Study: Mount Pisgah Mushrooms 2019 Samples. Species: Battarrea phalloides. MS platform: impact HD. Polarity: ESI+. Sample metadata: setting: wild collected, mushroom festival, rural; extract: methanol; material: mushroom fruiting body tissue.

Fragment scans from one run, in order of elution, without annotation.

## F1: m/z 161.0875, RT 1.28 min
#1 (144.058,999)
#2 (143.051,493)
#3 (117.044,340)
#4 (115.030,231)
#5 (145.063,189)
#6 (155.041,136)
#7 (127.031,116)
#8 (91.027,78)
#9 (118.047,67)
#10 (145.041,65)
#11 (116.030,65)
#12 (120.020,51)
#13 (128.026,45)
#14 (144.020,35)

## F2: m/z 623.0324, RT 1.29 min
#1 (623.032,999)
#2 (540.003,849)
#3 (477.985,341)
#4 (558.015,268)
#5 (393.964,198)
#6 (475.990,166)
#7 (455.982,161)
#8 (413.971,142)
#9 (415.967,113)
#10 (331.945,113)
#11 (351.953,87)
#12 (541.009,85)
#13 (289.932,51)
#14 (353.947,45)

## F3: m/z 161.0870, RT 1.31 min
#1 (144.059,999)
#2 (143.051,302)
#3 (115.031,207)
#4 (117.043,171)
#5 (145.062,101)
#6 (155.040,77)
#7 (116.026,70)
#8 (116.039,55)
#9 (91.027,54)
#10 (145.044,50)
#11 (128.027,45)
#12 (144.022,29)
#13 (142.046,28)
#14 (132.057,26)

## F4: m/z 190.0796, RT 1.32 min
#1 (120.057,999)
#2 (162.035,825)
#3 (144.023,572)
#4 (116.025,319)
#5 (103.029,188)
#6 (89.012,92)
#7 (121.061,70)
#8 (163.038,68)
#9 (91.028,59)
#10 (145.027,55)
#11 (93.043,31)

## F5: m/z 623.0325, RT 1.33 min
#1 (623.031,999)
#2 (540.004,796)
#3 (477.984,289)
#4 (558.014,229)
#5 (475.988,183)
#6 (455.983,142)
#7 (393.963,140)
#8 (413.971,114)
#9 (415.966,98)
#10 (541.007,84)
#11 (331.945,70)
#12 (457.976,55)
#13 (478.978,54)
#14 (351.949,51)

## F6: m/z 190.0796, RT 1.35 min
#1 (120.057,999)
#2 (162.035,908)
#3 (144.023,512)
#4 (116.025,279)
#5 (103.029,260)
#6 (121.060,98)
#7 (89.012,75)
#8 (163.038,66)
#9 (145.026,40)
#10 (93.043,40)
#11 (91.028,38)
#12 (117.029,34)
#13 (105.020,25)
#14 (104.033,25)

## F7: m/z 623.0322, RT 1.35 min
#1 (623.032,999)
#2 (540.003,784)
#3 (477.985,298)
#4 (558.015,246)
#5 (393.963,175)
#6 (455.982,171)
#7 (475.990,166)
#8 (415.965,117)
#9 (413.971,89)
#10 (331.944,82)
#11 (541.009,72)
#12 (351.951,66)
#13 (289.932,44)
#14 (478.986,41)

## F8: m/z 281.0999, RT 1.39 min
#1 (179.027,999)
#2 (249.072,147)
#3 (193.044,113)
#4 (127.008,82)
#5 (151.019,75)
#6 (281.104,66)
#7 (180.030,58)
#8 (105.045,47)
#9 (129.048,42)
#10 (262.133,42)
#11 (137.040,41)

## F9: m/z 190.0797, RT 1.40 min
#1 (120.057,999)
#2 (162.035,551)
#3 (144.023,296)
#4 (103.028,287)
#5 (116.025,185)
#6 (121.061,78)
#7 (89.012,56)
#8 (93.043,50)
#9 (91.028,43)
#10 (163.038,42)
#11 (190.080,22)

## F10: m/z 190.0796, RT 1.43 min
#1 (120.057,999)
#2 (162.035,289)
#3 (103.029,263)
#4 (144.023,146)
#5 (116.026,95)
#6 (121.060,52)
#7 (91.027,42)
#8 (93.044,32)
#9 (99.017,30)
#10 (163.039,28)
#11 (89.013,26)

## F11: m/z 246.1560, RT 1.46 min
#1 (85.001,999)
#2 (179.026,591)
#3 (187.078,155)
#4 (86.005,85)
#5 (180.029,79)
#6 (81.042,69)
#7 (246.156,66)
#8 (185.074,63)
#9 (91.025,46)
#10 (144.081,46)

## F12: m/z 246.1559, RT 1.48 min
#1 (85.001,999)
#2 (179.026,234)
#3 (246.158,148)
#4 (187.080,62)
#5 (144.079,47)
#6 (83.022,44)
#7 (183.080,44)
#8 (152.060,43)
#9 (86.004,43)
#10 (135.057,33)
#11 (137.038,33)
#12 (84.052,32)

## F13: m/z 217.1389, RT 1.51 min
#1 (84.017,999)
#2 (200.112,825)
#3 (130.027,566)
#4 (102.029,139)
#5 (91.027,87)
#6 (171.130,80)
#7 (88.086,77)
#8 (85.002,59)
#9 (71.057,58)
#10 (111.056,57)
#11 (80.032,54)
#12 (201.114,48)
#13 (112.015,47)
#14 (131.028,41)

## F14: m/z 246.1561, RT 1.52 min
#1 (85.002,999)
#2 (179.025,242)
#3 (246.154,140)
#4 (86.007,85)
#5 (144.080,52)
#6 (105.045,42)
#7 (167.085,42)
#8 (185.062,38)
#9 (227.074,38)
#10 (121.061,37)
#11 (187.079,35)

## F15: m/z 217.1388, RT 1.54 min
#1 (84.018,999)
#2 (200.111,549)
#3 (130.028,535)
#4 (88.085,195)
#5 (201.112,108)
#6 (171.130,82)
#7 (79.027,63)
#8 (112.015,53)
#9 (91.030,46)
#10 (83.025,38)
#11 (133.077,38)
#12 (107.062,37)
#13 (71.055,37)
#14 (189.048,35)

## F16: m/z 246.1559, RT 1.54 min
#1 (85.001,999)
#2 (179.027,257)
#3 (144.079,103)
#4 (246.158,100)
#5 (109.074,60)
#6 (120.057,60)
#7 (83.021,56)
#8 (86.006,48)
#9 (91.027,47)
#10 (95.020,41)

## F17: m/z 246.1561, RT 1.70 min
#1 (85.001,999)
#2 (144.080,215)
#3 (179.027,111)
#4 (187.079,94)
#5 (86.005,81)
#6 (246.157,70)
#7 (129.048,58)
#8 (159.069,40)
#9 (91.028,36)
#10 (103.049,34)
#11 (134.079,34)

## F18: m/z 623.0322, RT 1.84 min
#1 (623.031,999)
#2 (540.004,795)
#3 (558.015,272)
#4 (477.984,259)
#5 (475.988,169)
#6 (455.984,164)
#7 (393.963,153)
#8 (413.970,106)
#9 (541.009,93)
#10 (415.967,92)
#11 (331.942,66)
#12 (351.950,57)
#13 (289.932,54)
#14 (457.980,51)

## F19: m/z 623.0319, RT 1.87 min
#1 (623.032,999)
#2 (540.004,823)
#3 (477.984,307)
#4 (558.015,257)
#5 (393.963,211)
#6 (455.982,182)
#7 (475.989,150)
#8 (415.966,114)
#9 (541.007,107)
#10 (413.971,105)
#11 (331.943,102)
#12 (351.952,78)
#13 (289.932,53)
#14 (353.947,48)

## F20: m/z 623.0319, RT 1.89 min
#1 (623.032,999)
#2 (540.004,886)
#3 (477.984,303)
#4 (558.015,269)
#5 (393.963,195)
#6 (475.988,175)
#7 (455.984,142)
#8 (415.966,126)
#9 (413.970,115)
#10 (541.004,109)
#11 (351.951,79)
#12 (331.945,78)
#13 (457.977,60)
#14 (289.932,52)

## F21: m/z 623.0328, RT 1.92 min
#1 (623.031,999)
#2 (540.005,773)
#3 (477.986,320)
#4 (558.017,274)
#5 (393.965,190)
#6 (455.982,175)
#7 (475.990,172)
#8 (331.945,117)
#9 (415.967,113)
#10 (413.972,99)
#11 (541.005,83)
#12 (351.950,65)
#13 (289.931,57)
#14 (373.957,46)

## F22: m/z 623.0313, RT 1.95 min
#1 (623.032,999)
#2 (540.004,810)
#3 (477.985,306)
#4 (558.016,250)
#5 (475.990,178)
#6 (455.983,168)
#7 (393.964,153)
#8 (413.970,106)
#9 (541.007,102)
#10 (415.964,99)
#11 (351.951,94)
#12 (331.945,84)
#13 (289.931,47)
#14 (457.974,40)

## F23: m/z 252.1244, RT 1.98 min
#1 (105.045,999)
#2 (234.097,140)
#3 (84.018,122)
#4 (106.049,69)
#5 (130.026,41)
#6 (122.074,39)
#7 (105.022,39)
#8 (120.062,36)
#9 (205.118,31)

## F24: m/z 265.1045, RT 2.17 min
#1 (179.026,999)
#2 (164.015,848)
#3 (233.078,731)
#4 (265.103,667)
#5 (165.022,402)
#6 (85.038,366)
#7 (178.032,239)
#8 (85.001,173)
#9 (136.016,156)
#10 (120.058,154)
#11 (166.027,125)
#12 (87.052,120)
#13 (193.041,112)
#14 (191.037,106)

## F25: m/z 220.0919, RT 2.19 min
#1 (150.070,999)
#2 (118.018,180)
#3 (118.041,121)
#4 (105.044,107)
#5 (91.027,99)
#6 (188.063,64)
#7 (151.075,62)
#8 (107.026,43)
#9 (170.049,42)
#10 (133.080,37)
#11 (127.011,37)
#12 (130.979,37)
#13 (186.069,36)

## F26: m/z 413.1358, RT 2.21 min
#1 (136.041,999)
#2 (162.022,673)
#3 (281.088,249)
#4 (196.043,100)
#5 (137.041,79)
#6 (140.045,65)
#7 (166.053,49)
#8 (282.091,47)
#9 (163.016,43)
#10 (251.111,42)
#11 (238.062,36)
#12 (208.043,35)

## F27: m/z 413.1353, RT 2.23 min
#1 (136.040,999)
#2 (162.021,674)
#3 (281.088,223)
#4 (196.041,97)
#5 (120.042,75)
#6 (137.044,46)
#7 (163.023,34)
#8 (244.969,33)
#9 (82.007,30)
#10 (201.003,29)
#11 (290.126,29)
#12 (152.037,27)
#13 (143.006,26)

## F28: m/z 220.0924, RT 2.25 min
#1 (150.070,999)
#2 (105.044,315)
#3 (118.018,238)
#4 (118.042,204)
#5 (91.028,98)
#6 (188.066,70)
#7 (146.037,56)
#8 (151.076,51)
#9 (119.043,42)
#10 (133.041,33)
#11 (120.058,27)
#12 (163.018,26)
#13 (116.939,24)
#14 (156.997,24)

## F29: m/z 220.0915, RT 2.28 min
#1 (150.070,999)
#2 (91.028,354)
#3 (118.042,338)
#4 (118.018,314)
#5 (105.044,302)
#6 (151.072,109)
#7 (188.065,88)
#8 (117.032,68)
#9 (103.028,58)
#10 (90.020,57)
#11 (180.929,53)
#12 (145.050,50)
#13 (210.997,49)

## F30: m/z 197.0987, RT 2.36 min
#1 (180.156,999)
#2 (95.059,599)
#3 (93.042,362)
#4 (105.016,355)
#5 (176.963,355)
#6 (95.023,347)
#7 (132.023,313)
#8 (123.095,301)
#9 (136.028,301)
#10 (107.062,275)
#11 (154.142,275)
#12 (155.038,263)

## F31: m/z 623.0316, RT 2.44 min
#1 (623.031,999)
#2 (540.004,805)
#3 (477.986,299)
#4 (558.016,223)
#5 (393.964,177)
#6 (475.991,173)
#7 (455.982,161)
#8 (415.968,120)
#9 (331.944,108)
#10 (413.970,108)
#11 (541.008,79)
#12 (351.951,74)
#13 (289.932,51)
#14 (457.979,51)

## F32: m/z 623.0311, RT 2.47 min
#1 (623.031,999)
#2 (540.005,804)
#3 (477.986,325)
#4 (558.016,259)
#5 (393.963,203)
#6 (475.988,188)
#7 (455.982,181)
#8 (415.966,108)
#9 (541.007,105)
#10 (331.943,97)
#11 (413.971,96)
#12 (351.952,53)
#13 (457.978,53)
#14 (289.931,51)

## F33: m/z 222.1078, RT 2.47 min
#1 (120.057,999)
#2 (121.041,214)
#3 (145.054,205)
#4 (162.084,64)
#5 (121.059,63)
#6 (103.030,61)
#7 (177.083,51)
#8 (164.948,41)
#9 (222.106,34)
#10 (91.027,33)
#11 (93.045,33)
#12 (128.026,31)
#13 (180.083,30)
#14 (131.025,27)

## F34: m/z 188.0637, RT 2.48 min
#1 (118.041,999)
#2 (116.025,941)
#3 (91.027,603)
#4 (188.064,464)
#5 (143.038,206)
#6 (160.068,170)
#7 (117.032,160)
#8 (142.986,108)
#9 (119.045,61)
#10 (81.041,58)
#11 (105.020,47)
#12 (77.013,45)
#13 (145.051,44)
#14 (133.053,41)

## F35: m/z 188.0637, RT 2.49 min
#1 (116.025,999)
#2 (118.041,762)
#3 (91.028,496)
#4 (188.062,292)
#5 (117.033,183)
#6 (143.039,166)
#7 (160.067,96)
#8 (103.028,49)
#9 (92.031,44)
#10 (146.039,44)
#11 (128.025,42)
#12 (133.054,39)
#13 (109.075,38)
#14 (171.037,35)

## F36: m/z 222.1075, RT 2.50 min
#1 (120.057,999)
#2 (121.041,319)
#3 (145.053,190)
#4 (103.028,155)
#5 (162.081,107)
#6 (177.084,59)
#7 (164.948,52)
#8 (222.109,48)
#9 (177.012,46)
#10 (205.080,42)
#11 (131.026,41)
#12 (91.027,39)
#13 (135.059,34)
#14 (105.046,33)

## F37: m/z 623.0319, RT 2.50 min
#1 (623.032,999)
#2 (540.004,845)
#3 (477.984,294)
#4 (558.014,260)
#5 (475.990,192)
#6 (455.982,169)
#7 (393.964,158)
#8 (413.970,116)
#9 (415.966,108)
#10 (541.007,90)
#11 (331.943,83)
#12 (351.951,65)
#13 (289.932,49)
#14 (457.979,41)

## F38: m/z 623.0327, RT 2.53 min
#1 (623.031,999)
#2 (540.002,825)
#3 (477.985,270)
#4 (558.014,250)
#5 (475.988,176)
#6 (393.963,174)
#7 (455.983,162)
#8 (415.965,99)
#9 (541.007,96)
#10 (413.969,95)
#11 (351.950,74)
#12 (331.942,64)
#13 (289.931,62)
#14 (457.974,44)

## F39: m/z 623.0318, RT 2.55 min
#1 (623.031,999)
#2 (540.004,814)
#3 (477.986,305)
#4 (558.014,249)
#5 (475.990,187)
#6 (393.964,175)
#7 (455.983,164)
#8 (415.968,128)
#9 (413.970,122)
#10 (331.942,100)
#11 (541.008,77)
#12 (351.952,62)
#13 (289.931,62)
#14 (269.922,52)

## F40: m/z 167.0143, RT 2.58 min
#1 (167.014,999)
#2 (121.004,180)
#3 (84.932,119)
#4 (65.009,101)
#5 (91.028,87)
#6 (69.004,83)
#7 (68.969,57)
#8 (139.017,53)
#9 (123.022,52)
#10 (120.058,52)
#11 (93.008,34)
#12 (95.023,34)
#13 (110.011,33)
#14 (79.025,33)

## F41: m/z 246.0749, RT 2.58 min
#1 (185.018,999)
#2 (187.015,275)
#3 (155.005,128)
#4 (186.021,86)
#5 (139.980,73)
#6 (124.991,51)
#7 (91.028,45)
#8 (157.001,33)
#9 (167.014,30)
#10 (141.996,26)
#11 (169.993,21)

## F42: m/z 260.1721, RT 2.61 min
#1 (85.001,999)
#2 (167.014,270)
#3 (201.095,174)
#4 (260.172,132)
#5 (144.080,122)
#6 (188.967,87)
#7 (240.986,74)
#8 (86.005,59)
#9 (91.029,47)
#10 (176.966,47)
#11 (163.090,43)
#12 (148.991,41)
#13 (148.968,40)
#14 (165.071,39)

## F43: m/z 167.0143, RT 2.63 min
#1 (167.014,999)
#2 (121.005,158)
#3 (69.005,119)
#4 (93.008,110)
#5 (111.019,103)
#6 (139.016,96)
#7 (65.010,70)
#8 (91.027,57)
#9 (68.968,55)
#10 (107.058,39)
#11 (79.026,36)
#12 (120.057,28)
#13 (84.931,25)
#14 (77.011,25)

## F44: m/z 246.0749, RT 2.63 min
#1 (185.018,999)
#2 (187.015,237)
#3 (155.005,106)
#4 (186.021,80)
#5 (139.981,77)
#6 (124.992,48)
#7 (91.028,44)
#8 (141.996,40)
#9 (169.993,33)
#10 (105.009,29)
#11 (157.003,27)

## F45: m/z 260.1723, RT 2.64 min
#1 (85.001,999)
#2 (260.172,112)
#3 (201.094,106)
#4 (167.015,92)
#5 (144.081,62)
#6 (86.004,45)
#7 (188.967,33)
#8 (111.056,33)
#9 (222.973,27)
#10 (84.054,27)
#11 (119.064,25)
#12 (240.984,25)
#13 (194.980,24)
#14 (105.045,21)

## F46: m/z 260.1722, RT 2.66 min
#1 (85.001,999)
#2 (201.096,180)
#3 (144.080,122)
#4 (260.173,118)
#5 (86.005,52)
#6 (111.056,49)
#7 (177.107,42)
#8 (167.012,31)
#9 (139.054,31)
#10 (91.027,29)
#11 (71.057,29)
#12 (135.059,28)
#13 (126.001,27)
#14 (177.071,27)

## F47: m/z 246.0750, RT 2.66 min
#1 (185.018,999)
#2 (187.016,254)
#3 (188.969,240)
#4 (155.005,170)
#5 (186.021,80)
#6 (124.992,64)
#7 (138.974,62)
#8 (139.981,59)
#9 (141.991,43)
#10 (157.002,41)
#11 (105.008,40)
#12 (169.995,39)
#13 (91.027,39)
#14 (120.034,34)

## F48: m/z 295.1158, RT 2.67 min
#1 (179.026,999)
#2 (214.994,531)
#3 (168.986,453)
#4 (85.038,243)
#5 (189.038,180)
#6 (216.992,175)
#7 (278.090,152)
#8 (170.983,151)
#9 (231.062,121)
#10 (295.112,99)
#11 (177.035,95)
#12 (163.018,83)
#13 (196.981,74)
#14 (193.042,73)

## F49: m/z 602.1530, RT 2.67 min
#1 (392.131,999)
#2 (375.107,885)
#3 (349.122,749)
#4 (436.124,361)
#5 (393.135,323)
#6 (290.049,284)
#7 (333.058,223)
#8 (376.108,217)
#9 (185.079,205)
#10 (321.127,202)
#11 (186.086,191)
#12 (316.029,118)
#13 (394.132,116)
#14 (127.009,115)

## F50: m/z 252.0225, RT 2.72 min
#1 (188.969,999)
#2 (190.966,741)
#3 (138.972,285)
#4 (110.974,152)
#5 (140.972,107)
#6 (192.964,70)
#7 (192.157,55)
#8 (112.972,53)
#9 (189.971,48)
#10 (164.014,37)
#11 (191.966,35)
#12 (74.993,35)
#13 (107.062,27)
#14 (128.987,26)

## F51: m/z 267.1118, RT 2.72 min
#1 (190.966,999)
#2 (192.963,141)
#3 (189.972,125)
#4 (138.973,108)
#5 (140.971,101)
#6 (188.968,94)
#7 (191.969,74)
#8 (112.972,42)
#9 (179.027,34)
#10 (207.083,29)
#11 (110.975,23)
#12 (267.111,23)
#13 (139.976,22)
#14 (135.058,22)

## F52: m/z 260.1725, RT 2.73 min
#1 (188.969,999)
#2 (85.001,693)
#3 (138.972,157)
#4 (260.173,86)
#5 (201.098,81)
#6 (221.099,67)
#7 (144.079,64)
#8 (110.974,52)
#9 (74.995,39)
#10 (145.080,34)
#11 (95.023,34)
#12 (119.060,30)
#13 (86.004,29)
#14 (120.997,28)

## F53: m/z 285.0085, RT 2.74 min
#1 (108.020,999)
#2 (155.990,839)
#3 (92.023,761)
#4 (129.994,115)
#5 (156.994,54)
#6 (110.036,48)
#7 (93.026,47)
#8 (65.010,46)
#9 (109.024,41)
#10 (131.990,35)
#11 (120.032,22)
#12 (157.987,21)

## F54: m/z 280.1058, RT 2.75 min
#1 (120.057,999)
#2 (165.035,832)
#3 (191.052,675)
#4 (234.098,217)
#5 (188.969,167)
#6 (163.018,165)
#7 (121.059,144)
#8 (280.104,132)
#9 (135.058,117)
#10 (219.086,107)
#11 (103.029,99)
#12 (206.101,97)
#13 (163.056,92)
#14 (217.072,87)

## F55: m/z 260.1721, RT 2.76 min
#1 (188.969,999)
#2 (138.973,232)
#3 (85.000,175)
#4 (221.098,165)
#5 (110.975,95)
#6 (149.075,69)
#7 (245.052,62)
#8 (105.045,53)
#9 (147.060,50)
#10 (177.036,45)
#11 (173.045,45)
#12 (119.060,44)
#13 (185.023,44)
#14 (97.039,43)

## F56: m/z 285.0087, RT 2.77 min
#1 (108.020,999)
#2 (155.991,845)
#3 (92.023,724)
#4 (129.994,124)
#5 (156.994,56)
#6 (93.027,49)
#7 (110.035,46)
#8 (109.023,38)
#9 (65.010,28)
#10 (157.987,23)
#11 (131.991,23)

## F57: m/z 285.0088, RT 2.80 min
#1 (108.020,999)
#2 (155.991,876)
#3 (92.023,716)
#4 (129.994,116)
#5 (109.023,56)
#6 (110.035,53)
#7 (156.994,48)
#8 (93.026,34)
#9 (65.010,32)
#10 (157.987,26)
#11 (131.991,24)

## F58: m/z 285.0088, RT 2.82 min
#1 (108.020,999)
#2 (92.023,722)
#3 (155.991,715)
#4 (129.994,98)
#5 (110.035,71)
#6 (109.023,53)
#7 (156.993,44)
#8 (93.026,40)
#9 (65.010,29)
#10 (131.991,23)
#11 (80.022,22)

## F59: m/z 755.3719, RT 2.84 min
#1 (510.227,999)
#2 (453.205,874)
#3 (493.200,679)
#4 (465.206,410)
#5 (209.112,337)
#6 (737.359,276)
#7 (454.208,221)
#8 (492.215,209)
#9 (494.205,200)
#10 (623.315,192)
#11 (466.208,191)
#12 (511.225,188)
#13 (229.079,159)
#14 (286.103,147)

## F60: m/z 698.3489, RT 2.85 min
#1 (453.204,999)
#2 (510.226,901)
#3 (465.206,636)
#4 (493.203,517)
#5 (454.207,282)
#6 (511.230,272)
#7 (209.112,270)
#8 (492.218,247)
#9 (229.077,201)
#10 (351.159,198)
#11 (172.053,186)
#12 (396.181,170)
#13 (482.232,154)
#14 (294.134,146)

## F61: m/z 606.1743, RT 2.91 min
#1 (364.124,999)
#2 (305.047,370)
#3 (530.154,301)
#4 (336.128,291)
#5 (488.144,275)
#6 (365.127,222)
#7 (277.052,182)
#8 (185.079,137)
#9 (408.115,122)
#10 (489.149,99)
#11 (337.132,61)
#12 (531.154,60)
#13 (306.053,57)
#14 (443.087,54)

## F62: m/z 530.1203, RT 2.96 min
#1 (486.128,999)
#2 (427.053,624)
#3 (399.057,271)
#4 (487.132,259)
#5 (185.079,210)
#6 (428.057,137)
#7 (371.062,106)
#8 (124.994,98)
#9 (126.000,86)
#10 (488.129,83)
#11 (400.059,76)
#12 (127.008,72)
#13 (261.020,63)
#14 (458.132,45)

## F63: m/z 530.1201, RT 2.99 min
#1 (486.129,999)
#2 (427.052,746)
#3 (399.057,420)
#4 (487.132,350)
#5 (185.081,337)
#6 (428.056,247)
#7 (124.993,180)
#8 (458.134,156)
#9 (221.098,134)
#10 (331.178,115)
#11 (126.000,114)
#12 (293.125,111)
#13 (371.066,110)
#14 (400.061,105)

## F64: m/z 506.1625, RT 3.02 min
#1 (308.102,999)
#2 (116.047,625)
#3 (309.115,374)
#4 (193.031,262)
#5 (309.156,245)
#6 (307.140,205)
#7 (262.099,201)
#8 (299.045,175)
#9 (327.042,174)
#10 (117.049,134)
#11 (305.118,121)
#12 (281.035,95)
#13 (128.047,85)
#14 (277.167,82)

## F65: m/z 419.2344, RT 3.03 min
#1 (221.099,999)
#2 (222.101,153)
#3 (239.109,124)
#4 (223.114,80)
#5 (219.084,78)
#6 (223.077,48)
#7 (403.030,46)
#8 (127.010,31)
#9 (179.032,28)
#10 (325.128,28)
#11 (219.051,27)
#12 (130.042,27)
#13 (121.076,26)
#14 (86.069,25)

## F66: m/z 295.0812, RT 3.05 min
#1 (167.015,999)
#2 (204.049,395)
#3 (277.069,350)
#4 (249.073,320)
#5 (111.030,246)
#6 (233.077,207)
#7 (176.051,181)
#8 (134.038,112)
#9 (164.015,101)
#10 (164.998,101)
#11 (166.027,94)
#12 (139.018,93)
#13 (179.027,92)
#14 (137.002,80)

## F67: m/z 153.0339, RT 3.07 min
#1 (110.012,999)
#2 (77.011,416)
#3 (151.018,349)
#4 (153.035,313)
#5 (125.036,298)
#6 (107.024,288)
#7 (105.019,194)
#8 (79.027,167)
#9 (95.023,144)
#10 (135.022,134)
#11 (111.017,55)
#12 (123.023,50)
#13 (82.016,46)
#14 (108.029,39)

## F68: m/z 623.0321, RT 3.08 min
#1 (623.031,999)
#2 (540.004,857)
#3 (477.984,328)
#4 (558.015,253)
#5 (393.963,203)
#6 (455.982,165)
#7 (475.990,146)
#8 (331.944,111)
#9 (413.969,111)
#10 (415.968,96)
#11 (351.953,74)
#12 (457.979,69)
#13 (541.006,62)
#14 (289.930,54)

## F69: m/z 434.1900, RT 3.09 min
#1 (159.064,999)
#2 (179.030,273)
#3 (162.002,244)
#4 (287.130,199)
#5 (202.109,192)
#6 (127.088,178)
#7 (160.067,104)
#8 (233.045,85)
#9 (359.154,83)
#10 (75.994,72)
#11 (143.990,62)
#12 (99.055,54)
#13 (109.076,49)
#14 (129.043,45)

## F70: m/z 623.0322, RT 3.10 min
#1 (623.032,999)
#2 (540.005,758)
#3 (558.015,280)
#4 (477.985,276)
#5 (475.990,166)
#6 (393.965,150)
#7 (455.983,144)
#8 (413.971,107)
#9 (415.967,103)
#10 (541.005,94)
#11 (331.944,75)
#12 (289.930,58)
#13 (351.950,55)
#14 (457.979,49)

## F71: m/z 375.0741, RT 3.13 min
#1 (179.015,999)
#2 (315.039,784)
#3 (269.032,467)
#4 (287.042,454)
#5 (305.054,409)
#6 (176.014,273)
#7 (199.022,248)
#8 (167.014,239)
#9 (375.073,238)
#10 (241.035,172)
#11 (316.043,166)
#12 (221.039,151)
#13 (159.063,135)
#14 (297.028,128)

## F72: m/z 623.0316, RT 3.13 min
#1 (623.031,999)
#2 (540.003,727)
#3 (477.984,239)
#4 (558.014,215)
#5 (475.990,167)
#6 (393.963,131)
#7 (455.982,114)
#8 (413.971,85)
#9 (415.966,82)
#10 (331.943,77)
#11 (541.006,55)
#12 (351.949,48)
#13 (289.933,46)

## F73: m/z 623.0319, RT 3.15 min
#1 (623.031,999)
#2 (540.003,912)
#3 (477.984,339)
#4 (558.014,270)
#5 (393.962,189)
#6 (475.990,181)
#7 (455.981,151)
#8 (413.969,113)
#9 (331.945,98)
#10 (415.967,93)
#11 (541.006,71)
#12 (351.950,64)
#13 (289.932,45)
#14 (559.015,40)

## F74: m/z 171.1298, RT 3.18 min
#1 (72.015,999)
#2 (89.043,287)
#3 (83.058,196)
#4 (171.130,172)
#5 (121.995,152)
#6 (126.974,70)
#7 (91.029,67)
#8 (87.986,63)
#9 (131.980,50)

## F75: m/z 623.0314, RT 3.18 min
#1 (623.030,999)
#2 (540.003,874)
#3 (477.985,291)
#4 (558.017,239)
#5 (475.989,174)
#6 (455.983,171)
#7 (393.965,153)
#8 (413.969,120)
#9 (415.967,113)
#10 (331.945,96)
#11 (541.008,88)
#12 (457.978,47)
#13 (353.948,47)
#14 (351.950,45)

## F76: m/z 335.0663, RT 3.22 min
#1 (289.059,999)
#2 (153.034,871)
#3 (233.066,261)
#4 (163.019,237)
#5 (243.051,210)
#6 (225.039,189)
#7 (197.042,176)
#8 (271.047,176)
#9 (135.022,155)
#10 (139.017,150)
#11 (107.024,137)
#12 (290.062,122)
#13 (191.053,121)
#14 (173.040,107)

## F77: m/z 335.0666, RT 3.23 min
#1 (289.059,999)
#2 (153.034,841)
#3 (233.066,248)
#4 (163.019,206)
#5 (225.039,194)
#6 (243.050,187)
#7 (271.048,181)
#8 (135.022,178)
#9 (139.017,165)
#10 (191.052,152)
#11 (107.024,146)
#12 (197.043,145)
#13 (290.062,114)
#14 (253.037,96)

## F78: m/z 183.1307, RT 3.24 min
#1 (72.052,999)
#2 (77.012,113)
#3 (113.939,102)
#4 (105.011,95)
#5 (147.008,86)
#6 (124.992,79)
#7 (111.986,75)
#8 (141.997,68)
#9 (98.947,59)
#10 (112.992,57)
#11 (73.056,56)
#12 (107.059,56)
#13 (155.005,55)
#14 (114.986,55)

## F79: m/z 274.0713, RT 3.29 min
#1 (127.009,999)
#2 (186.088,337)
#3 (185.018,131)
#4 (230.080,127)
#5 (109.077,101)
#6 (128.012,93)
#7 (249.128,92)
#8 (81.043,72)
#9 (124.994,66)
#10 (99.996,57)
#11 (145.056,50)
#12 (91.028,50)
#13 (143.005,49)
#14 (129.005,49)

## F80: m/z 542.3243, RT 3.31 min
#1 (185.080,999)
#2 (498.333,889)
#3 (127.009,289)
#4 (499.335,287)
#5 (186.086,181)
#6 (421.247,102)
#7 (500.334,82)
#8 (126.002,54)
#9 (145.021,52)
#10 (249.128,50)
#11 (187.079,45)
#12 (422.249,37)
#13 (437.242,36)
#14 (403.236,35)

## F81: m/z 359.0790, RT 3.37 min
#1 (303.086,999)
#2 (313.071,917)
#3 (163.030,874)
#4 (177.047,692)
#5 (285.074,412)
#6 (205.043,253)
#7 (295.060,204)
#8 (267.063,197)
#9 (187.031,184)
#10 (191.028,183)
#11 (151.027,174)
#12 (153.034,170)
#13 (331.081,167)
#14 (164.035,165)

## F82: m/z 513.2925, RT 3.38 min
#1 (513.292,999)
#2 (249.151,710)
#3 (263.119,626)
#4 (479.288,581)
#5 (250.156,490)
#6 (511.269,402)
#7 (421.274,365)
#8 (419.254,362)
#9 (511.221,358)
#10 (223.128,307)
#11 (293.174,298)
#12 (121.076,292)
#13 (436.281,292)
#14 (123.095,289)

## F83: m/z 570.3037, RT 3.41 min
#1 (159.056,999)
#2 (177.068,624)
#3 (510.229,597)
#4 (453.203,578)
#5 (493.201,529)
#6 (120.042,508)
#7 (272.148,452)
#8 (86.069,366)
#9 (309.192,338)
#10 (465.206,310)
#11 (197.110,234)
#12 (351.159,228)
#13 (499.283,209)
#14 (228.119,206)

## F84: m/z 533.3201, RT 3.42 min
#1 (86.069,999)
#2 (317.179,896)
#3 (411.221,833)
#4 (335.191,772)
#5 (355.217,763)
#6 (319.194,751)
#7 (249.149,675)
#8 (277.164,646)
#9 (189.105,611)
#10 (353.205,603)
#11 (265.145,575)
#12 (267.160,563)
#13 (423.283,558)
#14 (441.296,537)

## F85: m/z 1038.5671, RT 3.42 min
#1 (510.228,999)
#2 (737.361,853)
#3 (850.446,687)
#4 (623.316,677)
#5 (680.339,541)
#6 (851.448,319)
#7 (738.362,318)
#8 (453.204,313)
#9 (493.201,308)
#10 (511.229,279)
#11 (624.315,260)
#12 (595.320,229)
#13 (822.449,228)
#14 (963.530,214)

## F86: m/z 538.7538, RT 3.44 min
#1 (496.316,999)
#2 (437.240,685)
#3 (497.317,255)
#4 (538.754,233)
#5 (498.333,205)
#6 (430.693,183)
#7 (438.245,155)
#8 (483.303,130)
#9 (481.232,129)
#10 (185.080,124)
#11 (431.196,80)
#12 (487.239,77)
#13 (419.233,73)
#14 (127.010,70)

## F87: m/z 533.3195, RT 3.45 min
#1 (423.284,999)
#2 (161.076,989)
#3 (267.161,764)
#4 (265.147,703)
#5 (479.285,646)
#6 (299.151,620)
#7 (249.150,600)
#8 (497.295,547)
#9 (285.170,534)
#10 (283.156,452)
#11 (157.080,430)
#12 (221.116,424)
#13 (293.179,422)
#14 (145.079,414)

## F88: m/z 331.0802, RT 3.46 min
#1 (165.043,999)
#2 (197.078,171)
#3 (331.079,108)
#4 (155.061,95)
#5 (166.047,82)
#6 (188.998,68)
#7 (130.979,31)
#8 (167.015,22)
#9 (161.076,21)

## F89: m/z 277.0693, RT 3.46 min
#1 (167.014,999)
#2 (204.048,326)
#3 (277.069,233)
#4 (249.073,208)
#5 (111.030,172)
#6 (233.077,161)
#7 (176.053,134)
#8 (164.998,123)
#9 (139.018,98)
#10 (218.981,85)
#11 (134.039,69)
#12 (168.017,66)
#13 (179.030,66)
#14 (137.001,62)

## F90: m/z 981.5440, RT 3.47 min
#1 (510.228,999)
#2 (737.361,523)
#3 (623.315,497)
#4 (680.337,338)
#5 (493.200,333)
#6 (453.205,316)
#7 (850.447,305)
#8 (511.230,277)
#9 (738.361,229)
#10 (465.205,179)
#11 (595.320,170)
#12 (851.449,168)
#13 (624.316,165)
#14 (720.335,136)

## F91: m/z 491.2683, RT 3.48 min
#1 (132.079,999)
#2 (453.205,848)
#3 (86.069,845)
#4 (465.206,427)
#5 (197.111,373)
#6 (172.052,275)
#7 (225.107,239)
#8 (351.154,194)
#9 (229.078,192)
#10 (454.207,177)
#11 (396.184,168)
#12 (314.169,152)
#13 (143.096,151)
#14 (245.171,151)
